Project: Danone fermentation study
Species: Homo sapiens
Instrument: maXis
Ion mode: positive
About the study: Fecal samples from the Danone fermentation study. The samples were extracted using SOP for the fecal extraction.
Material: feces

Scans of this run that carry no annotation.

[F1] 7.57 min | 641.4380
  117.0894   4
  186.1196   1
  215.1473   3
  300.6811   1
  313.1943   2
  325.1945   7
  326.1999   2
  337.1047   3
  571.8591   2
  630.3500   2
  630.4501   4
  630.9442   2
  631.4509   2
  638.3737   2
  639.2677   2
  639.3750   3
  639.4260   2
  641.4377   100

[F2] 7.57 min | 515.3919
  191.1006   2
  201.0717   2
  237.0815   2
  242.9325   2
  269.1479   2
  273.2388   2
  274.1894   3
  326.8032   3
  337.0850   2
  337.1164   2
  477.3409   2
  509.3294   4
  510.3357   3
  512.1754   2
  512.3448   2
  513.3531   6
  513.4964   2
  515.3929   100

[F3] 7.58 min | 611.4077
  99.0794   7
  140.9672   5
  226.9561   9
  289.2135   5
  404.9163   6
  445.3116   11
  472.9081   6
  503.3233   5
  533.3798   7
  568.1837   5
  574.8404   5
  575.3376   26
  603.4251   6
  608.2365   5
  608.3702   38
  608.8734   36
  609.3640   21
  611.4081   100

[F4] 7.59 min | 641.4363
  117.0932   2
  175.1276   1
  197.1136   1
  244.1596   1
  302.7136   2
  322.8858   1
  325.1987   6
  337.1013   2
  342.0531   2
  425.3297   1
  447.2942   2
  505.3250   2
  638.3972   1
  638.9604   3
  639.3976   2
  639.4386   2
  639.4751   2
  641.4354   100

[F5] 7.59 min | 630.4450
  81.0307   36
  99.0820   37
  101.0980   28
  117.0920   97
  157.0991   24
  175.1331   76
  184.8889   26
  186.1243   100
  215.1434   60
  226.9523   29
  233.1746   45
  244.1751   31
  291.2223   31
  489.3338   24
  597.3572   77
  619.3926   40
  619.8973   51
  627.4114   52

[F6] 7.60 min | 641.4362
  117.0899   2
  186.1218   1
  215.1348   1
  233.1709   2
  244.1669   2
  273.1870   1
  325.1972   2
  337.1077   2
  389.2762   1
  505.3305   1
  575.3261   1
  575.8320   1
  621.4356   1
  630.4532   2
  631.4464   1
  638.9562   5
  639.4603   5
  641.4363   100

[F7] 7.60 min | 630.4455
  81.0300   14
  117.0903   100
  157.1049   14
  158.9661   13
  175.1311   38
  186.1251   38
  215.1451   77
  233.1740   11
  244.1656   30
  291.2177   35
  331.2103   13
  447.2988   14
  505.3296   17
  545.3669   12
  577.3936   14
  597.8505   21
  627.3608   13
  627.4525   17

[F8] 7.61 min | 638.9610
  117.0927   43
  186.1228   65
  186.9150   24
  215.1415   57
  244.1664   67
  273.1855   52
  291.2137   31
  302.2116   43
  309.2779   22
  310.2867   23
  325.1980   55
  337.0996   90
  338.1058   28
  360.2488   26
  371.2422   24
  389.2524   24
  621.4247   29
  638.9554   100

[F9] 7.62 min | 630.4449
  81.0309   23
  99.0802   20
  117.0905   100
  175.1328   74
  186.1258   86
  215.1437   37
  233.1761   29
  244.1702   21
  273.1941   18
  302.2077   21
  331.2134   16
  349.2640   16
  389.2586   15
  563.3722   22
  619.8997   17
  621.4182   29
  627.3427   16
  627.9320   16

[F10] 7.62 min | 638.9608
  117.0884   100
  175.1334   47
  215.1463   85
  226.9491   34
  244.1651   49
  273.1932   55
  325.1955   33
  326.1952   29
  337.1059   68
  355.7324   32
  447.2935   49
  506.3361   48
  622.4294   28
  630.9366   31
  635.4300   39
  637.3729   38
  637.4224   26
  638.9529   74

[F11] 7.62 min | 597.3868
  87.0432   5
  99.1166   6
  158.9677   5
  164.1085   6
  272.1897   6
  278.0716   6
  308.3316   4
  338.1194   4
  482.7596   4
  560.3313   5
  561.3325   5
  561.3903   8
  577.3660   4
  591.4345   6
  595.3691   8
  595.4174   6
  595.5708   6
  597.3956   100

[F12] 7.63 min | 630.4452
  81.0311   22
  117.0921   79
  157.1054   30
  175.1328   34
  186.1241   100
  215.1442   40
  233.1734   48
  244.1637   21
  273.1840   29
  302.2077   19
  327.2256   16
  389.2464   20
  447.2953   26
  505.3421   16
  597.3513   27
  621.4085   16
  627.3463   15
  627.4303   22

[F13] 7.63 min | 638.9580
  81.0317   34
  117.0910   85
  186.1245   100
  215.1461   75
  244.1639   49
  273.1832   53
  302.2008   41
  302.7135   41
  325.2037   91
  337.1025   62
  389.2484   49
  474.2679   41
  505.3309   34
  630.9492   33
  635.9249   35
  636.3991   39
  637.4003   33
  638.9574   80

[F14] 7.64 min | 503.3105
  85.9948   5
  159.0174   6
  177.0317   7
  186.9141   7
  216.0845   6
  226.9510   5
  233.0347   5
  243.0394   10
  320.8624   4
  350.2075   5
  371.2197   8
  373.1815   26
  374.1854   5
  429.2371   22
  430.2220   5
  447.3011   4
  501.3810   11
  503.3121   100

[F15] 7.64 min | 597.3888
  87.0430   7
  117.0897   4
  154.9728   4
  178.1298   4
  186.1099   4
  325.1907   4
  406.7577   4
  463.1891   5
  504.3466   4
  516.8122   4
  574.3853   6
  574.8932   7
  595.3133   4
  595.3847   5
  595.4247   8
  595.5435   7
  595.5750   8
  597.3902   100

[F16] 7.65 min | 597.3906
  81.0300   4
  87.0428   8
  215.1443   6
  238.1005   3
  247.1691   4
  255.0654   4
  331.2331   6
  345.0755   4
  444.2539   3
  463.2012   4
  505.3519   3
  589.6098   3
  594.3490   4
  594.9055   5
  595.3110   4
  595.4119   5
  595.5444   6
  597.3893   100

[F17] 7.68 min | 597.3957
  89.0621   4
  115.0693   7
  174.1505   4
  200.1149   6
  206.1252   4
  226.9529   4
  243.1526   4
  244.1604   4
  283.1215   4
  365.1336   5
  389.2807   4
  419.2166   5
  463.2167   4
  516.3199   4
  574.3828   7
  594.9114   4
  595.1854   4
  597.3895   100

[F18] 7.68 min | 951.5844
  177.1079   3
  216.9280   3
  256.3033   3
  301.2135   4
  306.1652   3
  327.2244   3
  392.9429   3
  437.1879   3
  480.8428   3
  489.3395   4
  533.3758   4
  546.8531   3
  567.6922   3
  612.9332   3
  865.6459   4
  870.5167   3
  893.5145   3
  951.5785   100

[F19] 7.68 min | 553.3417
  89.0608   7
  120.0393   8
  133.0879   6
  203.1294   10
  216.9159   10
  261.1738   7
  280.1750   6
  352.8976   6
  401.2820   9
  454.1554   8
  468.3036   6
  530.3417   9
  530.8242   10
  550.6163   20
  551.3276   45
  551.3885   8
  551.6426   8
  553.3341   100

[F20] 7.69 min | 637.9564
  99.0841   42
  158.9635   39
  177.1141   33
  273.1831   36
  321.2442   43
  325.2099   100
  326.2015   58
  329.2609   42
  337.1042   79
  362.9250   56
  458.8477   36
  503.3179   53
  623.4204   35
  630.9579   36
  634.4224   49
  634.9324   39
  635.4248   42
  636.4170   59

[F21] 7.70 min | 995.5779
  177.1125   51
  179.1124   67
  226.9447   57
  254.9036   65
  337.1066   86
  338.1275   63
  403.2053   92
  489.3318   90
  533.3709   100
  605.0822   57
  621.3691   51
  624.8530   51
  657.3668   84
  826.8021   53
  866.5246   55
  893.8463   90
  957.7125   53
  993.1920   69

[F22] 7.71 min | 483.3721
  89.0581   45
  144.0787   49
  157.1103   37
  190.1091   41
  279.1574   31
  365.1313   49
  372.8248   51
  381.3304   31
  413.0122   45
  437.3445   47
  467.3009   31
  468.3901   33
  480.5480   35
  480.8176   53
  481.2133   33
  481.2949   55
  481.3368   96
  481.3615   100

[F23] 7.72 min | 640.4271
  115.0741   6
  117.0909   5
  184.8874   2
  215.1490   3
  243.1663   2
  244.1662   3
  325.1988   7
  326.2021   2
  337.1057   3
  465.3792   2
  631.9464   2
  637.3893   3
  637.8905   2
  637.9493   3
  638.5568   3
  638.6279   3
  638.9233   2
  640.4284   100

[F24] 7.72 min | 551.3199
  87.0428   9
  89.0450   6
  90.9774   7
  99.0645   5
  156.0684   5
  246.9610   7
  337.1179   6
  421.1793   6
  449.2474   8
  451.2581   12
  451.3046   6
  452.2780   14
  495.2583   6
  530.8162   6
  532.2756   7
  549.3485   11
  549.3837   18
  551.3196   100

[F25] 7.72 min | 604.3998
  101.0587   14
  105.0728   12
  112.0743   11
  133.0844   10
  176.1406   10
  177.1126   11
  184.8885   17
  207.1339   9
  216.9150   9
  218.9235   9
  305.1176   9
  362.1790   10
  365.1415   18
  423.3613   11
  467.1723   11
  533.3766   11
  590.0503   18
  604.3972   100

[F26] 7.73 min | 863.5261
  226.9447   3
  445.3175   4
  547.2644   4
  551.3150   15
  660.8680   5
  663.3574   3
  679.3292   3
  765.4932   4
  774.9237   3
  821.0448   3
  826.9839   3
  828.4638   3
  859.5157   5
  859.9822   4
  860.5101   5
  860.5646   4
  861.5702   4
  863.5254   100

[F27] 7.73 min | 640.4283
  115.0740   3
  117.0900   2
  156.1021   2
  157.1264   2
  173.1128   2
  175.1348   2
  226.9586   3
  244.1620   2
  272.1817   3
  325.1978   7
  337.0660   2
  337.1035   5
  338.1085   2
  637.3719   3
  637.8765   2
  638.4227   2
  638.4437   2
  640.4287   100

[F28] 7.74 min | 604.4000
  101.0568   6
  155.0629   6
  216.9253   4
  226.9492   9
  236.1415   8
  261.0967   5
  265.1793   5
  323.0716   4
  365.1351   19
  440.1454   4
  448.3039   5
  477.4207   5
  527.8196   7
  560.3823   5
  589.7502   6
  601.4293   10
  602.4662   6
  604.4010   100

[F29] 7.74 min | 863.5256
  89.0578   4
  158.9614   5
  169.0257   2
  214.8907   3
  320.2214   3
  322.8770   3
  411.2086   3
  459.2038   2
  525.2875   3
  533.3691   2
  551.3172   4
  592.3253   3
  707.4896   4
  771.4300   3
  832.3397   3
  859.5687   4
  860.5331   6
  863.5250   100

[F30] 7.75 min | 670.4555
  87.0438   4
  115.0791   4
  158.9681   4
  226.9511   4
  233.1830   4
  343.2253   4
  365.1525   4
  385.2475   4
  641.8492   6
  663.4254   4
  667.4736   6
  667.5174   4
  667.8794   4
  667.9727   4
  668.3667   4
  668.4838   5
  668.7924   5
  670.4576   100

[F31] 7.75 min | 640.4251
  117.0880   5
  157.1214   4
  158.0868   2
  273.1812   3
  284.9904   2
  298.9894   2
  302.7060   3
  325.1944   7
  336.9375   2
  337.1027   7
  344.2455   3
  365.1402   3
  487.3394   2
  492.3371   2
  637.3985   2
  638.4075   3
  638.9122   2
  640.4277   100

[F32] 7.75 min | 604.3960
  87.0464   5
  101.0550   7
  117.0911   6
  140.0776   6
  171.0315   5
  228.0471   6
  244.8781   7
  261.1104   6
  262.1194   14
  294.7065   7
  323.2143   6
  336.9820   6
  365.1346   7
  460.2061   6
  471.9982   8
  563.3299   10
  601.4233   10
  604.3959   100

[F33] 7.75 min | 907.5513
  133.0794   3
  171.0643   3
  226.9520   4
  233.0659   3
  336.9224   3
  358.2609   4
  381.2674   3
  401.2808   4
  404.9038   3
  445.3069   3
  506.3019   3
  600.9927   3
  828.6460   4
  903.6476   3
  903.8417   3
  905.0744   3
  905.6267   4
  907.5483   100

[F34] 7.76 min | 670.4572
  117.0891   4
  133.0791   2
  186.1241   3
  215.1413   2
  226.9518   2
  233.1749   3
  244.1634   2
  273.1774   2
  291.2241   2
  325.2025   2
  365.1298   2
  445.2811   2
  659.4657   3
  667.4530   4
  667.9840   8
  668.4952   5
  668.6779   3
  670.4585   100

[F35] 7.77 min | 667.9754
  89.0587   37
  117.0882   28
  186.1244   43
  216.9315   35
  233.1863   32
  244.1666   43
  255.1540   28
  311.2976   34
  325.1963   30
  337.0974   37
  365.1362   56
  545.3693   29
  607.9109   29
  664.4651   34
  664.9852   33
  665.4413   100
  666.4375   68
  667.9784   60

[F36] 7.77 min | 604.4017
  83.0853   6
  101.0619   9
  158.9633   16
  195.1412   8
  208.1100   7
  261.1096   7
  270.9877   10
  303.1304   9
  311.0882   7
  365.1545   7
  443.2549   7
  472.8893   7
  476.3416   7
  513.2762   8
  572.3580   7
  601.8869   9
  602.4272   9
  604.3992   100

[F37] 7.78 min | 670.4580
  117.0917   4
  135.1026   2
  175.1312   2
  215.1440   2
  244.1658   2
  311.2997   1
  325.2023   1
  366.8236   1
  389.2516   2
  447.2800   1
  660.4899   1
  667.4189   2
  667.4844   2
  667.5396   2
  667.9811   5
  668.4353   1
  668.4782   3
  670.4574   100

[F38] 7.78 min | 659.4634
  117.0904   64
  118.0962   14
  157.1234   17
  159.1445   11
  175.1331   52
  176.1370   20
  186.1244   100
  215.1443   30
  233.1753   35
  244.1659   27
  273.1918   17
  291.2181   17
  331.2285   23
  389.2355   18
  447.2958   11
  563.3981   10
  621.4201   27
  656.4377   25

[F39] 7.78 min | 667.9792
  117.0944   89
  175.1353   26
  186.1238   77
  215.1450   29
  226.9557   42
  233.1797   23
  273.1848   33
  291.2344   26
  325.2125   39
  447.2879   28
  462.7945   25
  505.3448   27
  563.3690   25
  623.3997   26
  664.3474   32
  664.3906   36
  665.4407   67
  667.9783   100

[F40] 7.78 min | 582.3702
  87.0472   5
  107.9626   3
  193.1260   3
  215.1311   3
  258.1629   3
  287.1780   3
  323.7284   3
  332.0537   3
  380.1790   4
  456.8294   3
  484.2303   4
  497.0825   3
  517.3625   3
  575.3433   3
  579.3066   3
  580.3454   6
  580.3826   4
  582.3677   100

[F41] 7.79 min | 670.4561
  117.0906   3
  175.1333   2
  233.1704   1
  244.1662   2
  273.1830   2
  302.2034   1
  340.2344   1
  365.1412   1
  389.2616   1
  505.3223   1
  604.4162   1
  659.4642   1
  667.4716   2
  667.9172   1
  667.9813   2
  668.4866   4
  668.8943   1
  670.4568   100

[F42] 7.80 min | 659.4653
  81.0303   21
  87.0421   15
  117.0906   100
  157.1002   12
  175.1100   13
  175.1324   56
  186.1231   34
  215.1452   48
  233.1787   19
  244.1620   28
  273.1863   30
  302.7057   13
  331.2160   17
  389.2609   16
  447.2898   36
  656.4316   26
  656.4828   18
  656.9714   14

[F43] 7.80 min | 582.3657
  87.0451   5
  157.1161   2
  200.1186   6
  229.1422   3
  243.9433   3
  264.8982   2
  289.7415   2
  318.1796   3
  323.0850   2
  337.1003   2
  481.2983   2
  501.2759   3
  530.3354   2
  579.8928   3
  579.9946   2
  580.1422   2
  580.3875   4
  582.3648   100

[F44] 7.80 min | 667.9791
  81.0301   20
  117.0900   30
  175.1329   39
  176.1481   20
  186.1247   34
  200.9484   28
  215.1418   76
  222.1477   17
  244.1635   40
  273.1862   32
  302.2271   17
  325.2043   16
  337.1075   24
  447.2883   18
  659.9739   35
  665.4817   31
  666.4332   19
  667.9822   100

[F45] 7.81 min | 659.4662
  81.0329   20
  117.0902   100
  157.1038   24
  175.1314   57
  186.1251   65
  215.1448   68
  226.9499   14
  233.1741   36
  244.1672   56
  273.1864   17
  302.2023   15
  313.2003   14
  331.2221   14
  389.2442   12
  447.2972   15
  563.3812   19
  621.4152   14
  656.4402   17

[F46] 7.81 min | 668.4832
  117.0915   100
  158.9624   18
  175.1356   35
  186.1220   26
  215.1417   48
  273.1907   41
  302.2065   50
  313.2022   21
  331.2069   22
  415.7913   20
  487.3152   20
  563.3794   19
  621.4249   21
  659.9745   25
  660.4735   28
  665.4315   29
  666.4094   26
  668.4785   40

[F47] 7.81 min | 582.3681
  81.0310   3
  87.0448   5
  101.0965   3
  139.0698   3
  145.0869   3
  203.1288   4
  218.8089   3
  267.1157   4
  267.1547   3
  287.1502   3
  337.1017   4
  345.1989   3
  559.3726   7
  560.3655   4
  573.3876   4
  576.9290   4
  580.4019   7
  582.3688   100

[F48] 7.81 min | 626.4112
  87.0452   5
  154.1169   2
  200.1221   3
  286.0354   2
  325.1963   3
  329.2027   4
  337.0984   3
  387.2245   3
  401.2297   2
  460.9038   2
  475.3442   3
  597.3524   2
  603.4083   6
  620.3947   2
  623.3744   3
  623.9129   4
  624.3525   3
  626.4120   100

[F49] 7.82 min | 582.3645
  89.0614   5
  200.1216   4
  203.1209   3
  206.1510   4
  226.9452   4
  229.1425   5
  256.1236   3
  316.7076   3
  337.1033   5
  457.0906   4
  516.2848   3
  540.9013   3
  559.3707   5
  559.8622   4
  575.3646   5
  579.7551   3
  579.8976   5
  582.3685   100

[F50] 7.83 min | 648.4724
  87.0442   5
  90.9769   4
  99.0785   4
  117.0913   17
  137.1090   14
  166.1252   7
  175.1347   16
  204.1518   6
  226.9504   5
  233.1803   17
  291.2184   6
  333.2012   3
  337.1025   100
  338.1108   12
  367.2699   4
  515.1161   5
  645.3559   5
  645.4630   6

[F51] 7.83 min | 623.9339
  81.0318   43
  87.0445   52
  187.1542   40
  189.0161   42
  200.9570   43
  226.9559   57
  229.1300   41
  287.1806   73
  337.1034   46
  416.9078   40
  505.3452   52
  549.3206   48
  603.4147   77
  603.9167   58
  615.9376   70
  620.3680   41
  621.4054   100
  622.0260   69

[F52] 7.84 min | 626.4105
  81.0331   3
  87.0457   3
  108.8789   2
  128.9427   2
  175.9592   2
  261.1028   2
  261.1685   3
  296.0145   2
  418.3242   2
  420.8722   2
  429.7924   2
  439.2479   2
  615.9305   2
  623.3491   3
  623.4443   5
  624.6255   3
  624.7106   3
  626.4127   100

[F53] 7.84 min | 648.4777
  87.0434   8
  108.0857   13
  115.0780   6
  117.0894   19
  137.1068   4
  175.1314   18
  193.1209   4
  204.1545   4
  226.9537   7
  233.1752   14
  262.1889   5
  291.2151   10
  337.0632   4
  337.1048   100
  338.1054   24
  645.4899   10
  645.8823   8
  646.5040   8

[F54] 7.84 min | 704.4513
  200.9601   13
  209.0201   10
  226.9540   51
  280.3059   11
  313.2350   14
  320.9606   10
  362.9319   16
  365.1344   30
  404.9169   10
  430.9155   19
  542.3278   12
  657.3644   10
  670.4573   100
  670.9537   83
  671.4575   30
  701.4353   14
  701.5115   19
  702.3936   18

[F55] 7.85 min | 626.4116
  99.0788   3
  186.1226   5
  226.9079   3
  226.9503   9
  273.1798   4
  283.2039   3
  332.6855   4
  353.0177   3
  357.1423   3
  420.8719   3
  445.3784   4
  552.6642   3
  621.3787   3
  623.4013   7
  623.4672   3
  623.9551   5
  624.4491   5
  626.4094   100

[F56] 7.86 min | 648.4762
  85.1021   6
  99.0777   6
  117.0889   7
  157.1218   6
  166.1261   12
  175.1335   26
  204.1546   18
  233.1725   16
  262.1959   10
  291.1908   5
  337.1029   100
  338.1066   28
  349.2574   6
  499.1698   6
  645.4067   6
  645.4840   22
  645.5388   9
  646.4920   7

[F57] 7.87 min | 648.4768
  87.0451   5
  108.0852   6
  109.0207   4
  111.1162   4
  115.0730   8
  117.0915   9
  175.1311   7
  233.1772   16
  262.1984   3
  337.0137   5
  337.0464   5
  337.1039   100
  338.1101   16
  463.7295   4
  541.4019   6
  645.4933   21
  646.4330   5
  646.4875   4

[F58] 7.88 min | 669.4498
  101.0965   5
  117.0926   10
  175.1357   4
  185.1131   5
  186.1239   9
  214.1400   5
  215.1442   5
  273.1853   7
  325.1956   5
  365.1344   14
  407.2047   7
  447.2980   5
  505.3221   4
  659.4667   6
  659.9654   6
  666.9803   7
  667.4999   6
  669.4514   100

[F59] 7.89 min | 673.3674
  200.9533   1
  342.3520   1
  365.1388   1
  366.9947   1
  411.1429   1
  632.8975   1
  655.7073   1
  669.4434   5
  669.9549   18
  670.3018   2
  670.3563   4
  670.4578   97
  670.9601   100
  671.0665   1
  671.1290   1
  671.3521   1
  671.4645   32
  673.3659   4

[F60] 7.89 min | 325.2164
  87.0450   70
  90.9777   55
  107.9652   50
  127.1144   55
  198.9565   43
  208.8383   100
  228.8945   41
  253.1579   45
  279.0840   89
  283.3187   55
  306.0376   64
  310.1337   52

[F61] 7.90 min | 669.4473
  117.0921   6
  215.1407   3
  226.9465   3
  273.1850   7
  313.1954   3
  325.2021   3
  359.2446   2
  407.2088   2
  447.2914   4
  505.3349   2
  658.4494   3
  659.9731   2
  666.4363   2
  666.7366   2
  666.9943   5
  667.4857   4
  667.8911   3
  669.4503   100

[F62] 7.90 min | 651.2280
  90.9791   3
  101.0927   3
  114.9092   4
  115.0777   3
  117.0912   5
  175.1346   4
  204.9941   3
  226.9478   5
  241.0517   3
  257.2751   4
  311.6933   3
  337.1036   100
  338.1087   49
  367.2519   4
  648.4269   28
  648.9347   24
  649.3748   4
  649.4329   15

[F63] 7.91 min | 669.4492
  99.0841   2
  115.0755   5
  133.0836   2
  140.0693   2
  157.1231   2
  175.1351   2
  215.1427   3
  255.1492   2
  365.1331   2
  548.0396   2
  621.4273   2
  658.9388   2
  659.4537   2
  666.7495   2
  666.9606   7
  667.3947   3
  667.4694   5
  669.4472   100

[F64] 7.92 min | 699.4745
  81.0337   7
  158.9650   10
  218.9251   6
  226.9498   6
  337.1041   29
  338.1039   7
  422.7418   6
  430.9067   8
  447.2912   9
  597.3884   7
  669.4355   14
  670.4572   10
  696.3791   7
  696.7614   8
  696.9985   10
  697.0867   9
  697.4731   18
  699.4789   100

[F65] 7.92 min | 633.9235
  101.0605   71
  158.9613   36
  159.9606   25
  161.0160   27
  186.9122   61
  226.9516   100
  236.1393   24
  237.2264   31
  251.8073   24
  315.2172   27
  362.9302   87
  399.2056   26
  430.9128   62
  498.9043   41
  626.8987   23
  630.9393   46
  631.3914   42
  632.3973   38

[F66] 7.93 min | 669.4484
  115.0750   6
  117.0930   2
  135.0058   2
  185.1126   3
  186.1256   2
  186.9113   2
  226.9568   4
  230.2696   2
  301.2001   3
  302.2095   2
  325.2092   2
  666.4502   2
  666.7664   4
  666.9755   8
  667.0980   4
  667.4182   3
  667.4726   6
  669.4472   100

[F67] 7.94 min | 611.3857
  87.0433   5
  142.9409   4
  200.9526   6
  203.1221   5
  229.1413   5
  258.1646   4
  313.2039   4
  337.1015   4
  357.1906   5
  359.2682   3
  410.8517   3
  441.2072   4
  604.3990   5
  608.0574   5
  608.9177   6
  609.3314   4
  609.4308   12
  611.3902   100

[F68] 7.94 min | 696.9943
  81.0291   29
  117.0892   78
  118.0978   42
  155.0985   32
  175.1287   100
  226.9474   42
  233.1774   67
  273.1847   56
  331.2217   32
  337.1053   91
  354.9557   33
  459.3242   39
  502.5745   36
  688.4974   50
  689.4653   40
  694.5232   41
  695.4461   46
  696.9971   48

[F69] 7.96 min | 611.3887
  87.0443   8
  200.1266   5
  200.9480   2
  221.1289   2
  226.9496   4
  343.1757   2
  400.2329   2
  472.9207   2
  573.8255   3
  588.3773   3
  588.8845   6
  608.0594   4
  608.3845   5
  609.0635   3
  609.3164   3
  609.3627   3
  609.4063   7
  611.3854   100

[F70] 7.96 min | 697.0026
  117.0967   28
  186.1285   37
  226.9479   25
  244.1651   48
  273.1861   39
  302.3203   20
  309.2077   25
  331.2289   19
  337.1017   75
  446.2808   22
  457.3309   31
  599.3421   19
  611.4023   20
  680.4802   21
  688.4800   33
  692.1700   23
  693.4424   23
  697.0017   100

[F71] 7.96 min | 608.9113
  87.0440   100
  200.1255   18
  226.9527   25
  252.8715   28
  252.9762   18
  271.1454   17
  306.2123   25
  337.1014   30
  449.3086   18
  573.3472   18
  588.3953   65
  588.8895   21
  603.9139   23
  605.3989   18
  606.3790   27
  606.4183   18
  607.3375   20
  608.9068   30

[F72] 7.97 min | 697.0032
  115.0754   27
  117.0921   59
  157.1058   26
  175.1323   83
  215.1455   71
  244.1668   29
  273.1857   30
  302.2085   25
  313.2014   34
  337.1062   44
  365.1302   35
  459.3239   29
  505.3448   45
  621.4254   31
  688.4931   37
  691.6923   24
  693.3940   25
  696.9997   100

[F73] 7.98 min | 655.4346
  87.0453   6
  117.0936   3
  193.1224   3
  213.1077   4
  272.1802   4
  301.2057   5
  337.1062   24
  338.1028   19
  339.1083   3
  362.9389   3
  538.8543   3
  632.4346   4
  645.4719   4
  652.7393   4
  652.9556   6
  653.4243   8
  653.4561   5
  655.4349   100

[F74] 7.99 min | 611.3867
  81.0327   4
  87.0445   7
  117.0887   3
  200.1211   3
  203.1264   3
  316.1974   3
  336.9289   4
  575.8325   4
  580.4693   3
  589.4161   3
  608.3753   7
  608.4017   7
  608.7038   4
  608.8990   4
  609.2617   4
  609.3506   4
  609.4061   6
  611.3870   100
